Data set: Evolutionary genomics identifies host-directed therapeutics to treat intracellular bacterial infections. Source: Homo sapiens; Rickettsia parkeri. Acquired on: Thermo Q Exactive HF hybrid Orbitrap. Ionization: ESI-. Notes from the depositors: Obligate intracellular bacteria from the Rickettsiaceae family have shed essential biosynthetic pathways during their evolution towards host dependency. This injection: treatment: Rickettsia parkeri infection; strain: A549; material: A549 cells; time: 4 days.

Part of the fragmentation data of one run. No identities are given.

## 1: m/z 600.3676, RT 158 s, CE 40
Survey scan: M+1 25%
moz: [78.958, 83.050, 137.096, 181.087, 301.804]
abundance: [439, 999, 651, 692, 648]

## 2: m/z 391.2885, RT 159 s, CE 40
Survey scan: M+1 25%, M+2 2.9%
moz: [59.013, 60.953, 128.979, 273.912, 301.785, 301.820, 310.670, 331.269, 385.769]
abundance: [999, 14, 16, 16, 42, 17, 14, 23, 16]

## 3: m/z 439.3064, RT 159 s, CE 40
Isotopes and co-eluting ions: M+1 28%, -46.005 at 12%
moz: [50.200, 51.142, 59.012, 59.175, 65.388, 95.840, 301.791, 371.542]
abundance: [194, 210, 999, 181, 170, 178, 246, 199]

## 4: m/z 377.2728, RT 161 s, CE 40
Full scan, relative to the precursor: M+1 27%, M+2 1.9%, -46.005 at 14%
moz: [81.882, 135.071, 221.170, 256.174, 272.738, 301.778, 301.810]
abundance: [436, 530, 477, 587, 581, 757, 999]

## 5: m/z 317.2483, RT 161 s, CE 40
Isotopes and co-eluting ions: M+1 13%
moz: [95.096, 139.154, 267.003, 317.248]
abundance: [212, 164, 220, 999]

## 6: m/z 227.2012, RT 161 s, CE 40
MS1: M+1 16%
moz: [66.033, 134.528, 147.931, 158.434, 227.201]
abundance: [52, 56, 58, 69, 999]

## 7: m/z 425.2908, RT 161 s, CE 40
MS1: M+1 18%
moz: [166.065, 232.144, 285.328, 301.802, 307.897, 379.660]
abundance: [810, 887, 798, 999, 924, 899]

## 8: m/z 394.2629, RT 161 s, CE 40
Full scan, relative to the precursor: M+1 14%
moz: [61.987, 86.018, 197.056, 236.037, 289.116, 291.318, 301.791]
abundance: [999, 192, 164, 154, 186, 184, 596]

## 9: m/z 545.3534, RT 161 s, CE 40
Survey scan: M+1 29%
moz: [112.151, 137.177, 148.986, 193.209, 281.248, 301.773, 301.807]
abundance: [98, 104, 97, 96, 999, 150, 160]

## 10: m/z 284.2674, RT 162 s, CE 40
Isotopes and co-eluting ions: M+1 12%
moz: [61.926, 78.988, 236.069, 284.267]
abundance: [45, 45, 46, 999]

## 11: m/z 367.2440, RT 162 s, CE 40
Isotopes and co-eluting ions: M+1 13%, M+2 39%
moz: [53.941, 110.986, 122.945, 301.789]
abundance: [529, 623, 617, 999]

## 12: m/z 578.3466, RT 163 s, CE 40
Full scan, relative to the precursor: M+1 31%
moz: [78.958, 82.940, 140.104, 152.995, 278.989, 301.792, 491.311]
abundance: [659, 261, 249, 999, 244, 463, 457]

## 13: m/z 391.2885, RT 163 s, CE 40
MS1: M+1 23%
moz: [59.013, 74.801, 77.632, 95.470, 100.552, 145.722, 301.794, 360.921]
abundance: [999, 13, 14, 12, 14, 13, 27, 14]

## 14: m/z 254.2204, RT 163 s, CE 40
moz: [66.244, 78.806, 102.793, 106.024, 194.161, 215.537, 254.220]
abundance: [96, 93, 94, 95, 100, 120, 999]

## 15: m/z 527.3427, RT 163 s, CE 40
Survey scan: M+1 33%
moz: [86.020, 243.097, 281.249, 428.805]
abundance: [199, 163, 999, 172]

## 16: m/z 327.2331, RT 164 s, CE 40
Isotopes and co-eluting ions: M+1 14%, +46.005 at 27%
moz: [71.673, 77.396, 125.626, 143.284, 327.232]
abundance: [650, 649, 612, 695, 999]

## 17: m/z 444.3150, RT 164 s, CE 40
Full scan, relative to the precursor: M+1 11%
moz: [66.029, 79.956, 91.997, 348.252, 444.316]
abundance: [83, 241, 94, 90, 999]

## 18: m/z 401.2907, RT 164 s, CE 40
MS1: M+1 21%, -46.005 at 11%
moz: [53.837, 57.550, 71.015, 72.684, 83.221, 109.191, 162.966, 193.253, 237.379]
abundance: [797, 918, 881, 888, 891, 937, 928, 999, 815]

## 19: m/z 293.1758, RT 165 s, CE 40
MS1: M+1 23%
moz: [96.959, 136.089, 192.114, 193.159, 220.146, 221.155, 236.105, 249.186, 274.882, 293.176]
abundance: [423, 326, 337, 589, 476, 999, 711, 249, 121, 511]

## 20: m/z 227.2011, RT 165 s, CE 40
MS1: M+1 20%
moz: [51.258, 53.357, 55.426, 56.888, 57.207, 84.487, 104.171, 141.510, 142.334, 225.295, 227.201]
abundance: [44, 52, 41, 42, 41, 51, 49, 46, 54, 48, 999]

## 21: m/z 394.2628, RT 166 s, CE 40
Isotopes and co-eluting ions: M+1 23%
moz: [61.987, 290.349, 297.209, 301.798]
abundance: [999, 136, 146, 221]

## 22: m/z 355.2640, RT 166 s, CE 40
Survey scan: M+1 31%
moz: [244.914, 256.150, 262.903, 301.788, 326.174, 355.264]
abundance: [211, 180, 206, 343, 222, 999]

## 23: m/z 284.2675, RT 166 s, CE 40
moz: [86.016, 160.990, 193.116, 203.194, 270.701, 284.268]
abundance: [39, 43, 46, 42, 39, 999]

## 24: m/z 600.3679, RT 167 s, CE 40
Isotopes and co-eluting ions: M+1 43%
moz: [78.958, 83.049, 137.096, 163.212, 181.087, 301.777, 374.155, 402.655, 436.284]
abundance: [424, 999, 330, 218, 636, 317, 223, 212, 455]

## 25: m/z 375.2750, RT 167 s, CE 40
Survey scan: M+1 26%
moz: [56.189, 77.231, 156.080, 165.392, 179.618, 313.101]
abundance: [999, 927, 857, 787, 805, 859]

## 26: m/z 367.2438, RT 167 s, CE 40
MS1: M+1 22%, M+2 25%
moz: [52.192, 54.718, 55.097, 56.465, 81.997, 82.468, 144.726, 202.987, 301.795]
abundance: [514, 466, 475, 444, 490, 487, 500, 900, 999]

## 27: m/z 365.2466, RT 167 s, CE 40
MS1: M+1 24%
moz: [86.017, 134.908, 203.972, 205.129, 301.799]
abundance: [379, 371, 398, 389, 999]

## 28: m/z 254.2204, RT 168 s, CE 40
moz: [63.657, 74.801, 97.304, 170.626, 223.410, 254.221]
abundance: [90, 103, 105, 97, 114, 999]

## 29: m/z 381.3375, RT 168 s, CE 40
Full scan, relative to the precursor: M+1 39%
moz: [96.959, 113.014, 301.777, 381.337]
abundance: [82, 60, 78, 999]

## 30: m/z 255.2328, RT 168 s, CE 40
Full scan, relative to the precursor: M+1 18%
moz: [255.169, 255.233, 255.315]
abundance: [9, 999, 5]

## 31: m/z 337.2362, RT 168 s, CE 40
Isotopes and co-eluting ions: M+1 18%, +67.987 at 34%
moz: [59.013, 116.930, 201.067, 215.908, 255.233, 301.785, 301.819, 337.237]
abundance: [196, 44, 53, 65, 999, 95, 62, 222]

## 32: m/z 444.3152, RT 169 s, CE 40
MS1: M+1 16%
moz: [78.069, 79.956, 152.070, 301.771, 301.808, 404.363, 444.315]
abundance: [49, 217, 51, 103, 124, 50, 999]

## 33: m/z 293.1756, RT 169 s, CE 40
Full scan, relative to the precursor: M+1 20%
moz: [71.013, 96.959, 136.088, 142.187, 177.092, 192.115, 193.159, 205.123, 207.136, 220.146, 221.154, 236.105, 236.130, 249.186, 293.178]
abundance: [67, 188, 310, 26, 63, 265, 630, 52, 34, 519, 999, 679, 46, 199, 578]

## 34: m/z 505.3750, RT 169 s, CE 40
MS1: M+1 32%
moz: [58.961, 59.013, 122.937, 301.803, 436.027]
abundance: [126, 999, 126, 487, 129]

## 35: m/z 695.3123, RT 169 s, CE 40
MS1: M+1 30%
moz: [59.013, 149.933, 301.772, 301.805, 349.028, 695.309]
abundance: [999, 46, 55, 69, 51, 414]

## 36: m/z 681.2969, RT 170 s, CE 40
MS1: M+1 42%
moz: [77.957, 78.958, 103.918, 265.231, 301.801, 396.661, 594.313, 681.298]
abundance: [301, 810, 311, 307, 418, 338, 411, 999]

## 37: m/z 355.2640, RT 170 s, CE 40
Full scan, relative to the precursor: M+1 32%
moz: [56.039, 61.987, 79.973, 99.925, 115.919, 116.928, 177.160, 301.786, 311.274, 355.263]
abundance: [120, 329, 117, 222, 125, 499, 113, 297, 168, 999]

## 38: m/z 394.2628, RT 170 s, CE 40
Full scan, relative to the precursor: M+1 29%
moz: [59.013, 61.987, 68.969, 91.092, 112.062, 268.142, 301.768, 301.803, 313.137, 365.397, 373.030]
abundance: [105, 999, 72, 79, 82, 85, 86, 170, 78, 112, 91]

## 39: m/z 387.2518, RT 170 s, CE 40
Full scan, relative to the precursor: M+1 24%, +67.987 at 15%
moz: [59.012, 76.960, 77.035, 141.016, 165.936, 233.228, 239.854, 261.984, 301.772, 301.805, 305.248, 387.252]
abundance: [277, 26, 25, 38, 27, 26, 26, 31, 32, 44, 999, 252]

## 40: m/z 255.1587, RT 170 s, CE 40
moz: [255.232, 255.296]
abundance: [999, 6]

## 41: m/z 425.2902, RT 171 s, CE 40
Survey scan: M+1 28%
moz: [52.566, 68.314, 74.951, 76.600, 77.971, 88.352, 96.959, 162.272, 164.602, 219.355]
abundance: [516, 493, 406, 443, 447, 579, 999, 487, 525, 593]

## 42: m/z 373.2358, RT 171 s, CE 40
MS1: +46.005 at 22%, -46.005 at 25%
moz: [54.795, 64.871, 155.672, 301.802, 305.248, 373.235]
abundance: [44, 53, 58, 105, 999, 337]

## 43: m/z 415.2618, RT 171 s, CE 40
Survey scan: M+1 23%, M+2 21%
moz: [59.012, 171.791, 207.765, 301.806, 408.874]
abundance: [999, 167, 159, 488, 160]

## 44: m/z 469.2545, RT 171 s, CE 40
moz: [59.013, 81.909, 141.016, 190.168, 301.777, 301.809, 305.249, 318.082, 387.251]
abundance: [455, 166, 286, 190, 221, 260, 999, 166, 787]

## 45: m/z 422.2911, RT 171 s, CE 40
moz: [77.060, 172.090, 195.897, 301.786]
abundance: [269, 246, 267, 999]

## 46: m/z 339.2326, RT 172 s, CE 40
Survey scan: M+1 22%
moz: [95.898, 95.973, 126.918, 163.112, 180.222, 183.011, 284.223, 301.779, 325.241, 339.235]
abundance: [12, 11, 13, 999, 13, 89, 13, 28, 14, 516]

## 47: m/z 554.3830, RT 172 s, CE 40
moz: [70.083, 78.958, 107.126, 166.837, 168.042, 255.229, 301.799, 313.694, 384.276, 405.279, 494.361, 544.188]
abundance: [52, 704, 51, 64, 101, 62, 101, 58, 60, 87, 999, 61]

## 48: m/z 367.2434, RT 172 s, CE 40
moz: [125.041, 209.871, 230.948, 281.897, 301.796, 361.216]
abundance: [606, 580, 545, 487, 999, 598]

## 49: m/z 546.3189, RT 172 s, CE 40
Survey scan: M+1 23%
moz: [60.903, 63.943, 78.958, 97.112, 140.011, 141.831, 196.037, 267.269, 301.790, 403.260, 464.313]
abundance: [41, 39, 616, 43, 168, 39, 241, 150, 153, 54, 999]

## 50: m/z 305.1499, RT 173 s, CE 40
moz: [59.013, 233.225, 238.949, 261.258, 287.239, 301.798]
abundance: [999, 129, 105, 403, 149, 144]

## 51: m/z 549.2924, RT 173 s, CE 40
moz: [61.987, 78.958, 140.011, 196.036, 211.135, 267.269, 464.316, 516.210, 549.292]
abundance: [564, 999, 226, 235, 173, 186, 917, 184, 440]

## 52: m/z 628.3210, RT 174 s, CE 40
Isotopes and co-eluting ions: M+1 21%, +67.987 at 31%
moz: [78.958, 140.010, 196.038, 267.267, 301.787, 310.366, 464.312]
abundance: [567, 174, 153, 156, 204, 122, 999]

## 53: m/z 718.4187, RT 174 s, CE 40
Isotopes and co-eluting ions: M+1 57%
moz: [53.913, 54.031, 61.987, 88.045, 181.179, 215.920, 301.809, 353.358]
abundance: [60, 71, 999, 69, 80, 97, 99, 77]

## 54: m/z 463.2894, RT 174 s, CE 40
moz: [59.013, 96.959, 248.891, 301.807, 463.290]
abundance: [461, 999, 74, 100, 732]

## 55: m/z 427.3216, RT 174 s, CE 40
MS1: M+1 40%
moz: [113.074, 147.154, 212.049, 371.297, 409.308, 412.253, 427.321]
abundance: [29, 28, 29, 53, 48, 37, 999]

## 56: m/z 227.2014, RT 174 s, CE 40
moz: [75.754, 124.216, 199.791, 227.201]
abundance: [44, 45, 49, 999]

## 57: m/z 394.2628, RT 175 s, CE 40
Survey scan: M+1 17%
moz: [55.926, 59.012, 61.987, 301.788, 307.204]
abundance: [93, 106, 999, 177, 112]

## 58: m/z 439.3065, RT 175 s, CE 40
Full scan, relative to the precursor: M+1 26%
moz: [56.053, 59.012, 63.934, 202.055, 284.065, 301.780, 301.815]
abundance: [149, 999, 175, 196, 161, 377, 183]

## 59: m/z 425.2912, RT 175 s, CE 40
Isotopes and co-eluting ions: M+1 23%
moz: [81.979, 186.120, 231.062, 301.793, 329.974]
abundance: [351, 368, 406, 999, 410]

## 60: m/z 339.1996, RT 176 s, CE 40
moz: [78.916, 183.011, 301.774, 339.198]
abundance: [62, 407, 148, 999]

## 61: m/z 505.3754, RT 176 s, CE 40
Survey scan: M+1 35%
moz: [59.013, 107.026, 301.784, 383.444]
abundance: [999, 228, 651, 232]

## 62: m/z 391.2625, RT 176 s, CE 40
moz: [59.013, 196.030, 301.800, 331.267]
abundance: [999, 11, 26, 22]

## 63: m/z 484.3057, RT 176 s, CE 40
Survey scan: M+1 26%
moz: [229.010, 242.800, 268.963, 301.772, 301.806, 312.291]
abundance: [172, 153, 191, 209, 220, 999]

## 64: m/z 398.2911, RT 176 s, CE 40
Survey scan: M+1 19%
moz: [59.822, 65.252, 78.225, 133.054, 301.801]
abundance: [564, 530, 583, 607, 999]

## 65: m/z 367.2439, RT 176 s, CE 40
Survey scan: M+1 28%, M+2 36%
moz: [118.027, 127.122, 155.077, 276.847]
abundance: [861, 999, 818, 831]

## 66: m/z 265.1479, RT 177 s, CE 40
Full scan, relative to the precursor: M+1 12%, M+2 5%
moz: [96.959, 265.147]
abundance: [999, 947]

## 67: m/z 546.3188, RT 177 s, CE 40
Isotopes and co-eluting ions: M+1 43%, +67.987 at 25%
moz: [61.987, 78.958, 88.012, 93.945, 135.137, 164.145, 301.793, 464.315]
abundance: [258, 692, 237, 340, 253, 291, 541, 999]

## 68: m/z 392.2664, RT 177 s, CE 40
moz: [59.012, 60.016, 117.993, 274.723, 301.793, 339.057]
abundance: [999, 73, 40, 34, 110, 33]

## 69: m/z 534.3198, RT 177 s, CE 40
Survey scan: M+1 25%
moz: [52.980, 78.958, 99.103, 301.794, 404.126, 466.331]
abundance: [452, 999, 499, 970, 569, 854]

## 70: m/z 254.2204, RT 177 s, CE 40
moz: [60.216, 61.475, 80.114, 126.004, 254.220]
abundance: [117, 93, 92, 109, 999]

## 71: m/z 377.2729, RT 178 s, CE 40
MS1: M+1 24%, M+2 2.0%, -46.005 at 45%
moz: [134.166, 281.248, 301.798, 372.388]
abundance: [394, 821, 999, 404]

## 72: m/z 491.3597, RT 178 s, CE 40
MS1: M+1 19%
moz: [51.067, 60.834, 69.696, 70.411, 71.333, 85.198, 107.373, 135.232, 178.298, 301.788, 331.350]
abundance: [454, 549, 480, 570, 500, 470, 482, 501, 585, 999, 557]

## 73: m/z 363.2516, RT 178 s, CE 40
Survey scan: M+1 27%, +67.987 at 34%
moz: [59.013, 121.995, 200.897, 281.248, 281.283, 301.798, 363.252]
abundance: [207, 31, 38, 999, 52, 124, 260]

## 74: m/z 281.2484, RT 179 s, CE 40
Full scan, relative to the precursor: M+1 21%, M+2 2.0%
moz: [281.173, 281.248, 281.344]
abundance: [11, 999, 5]
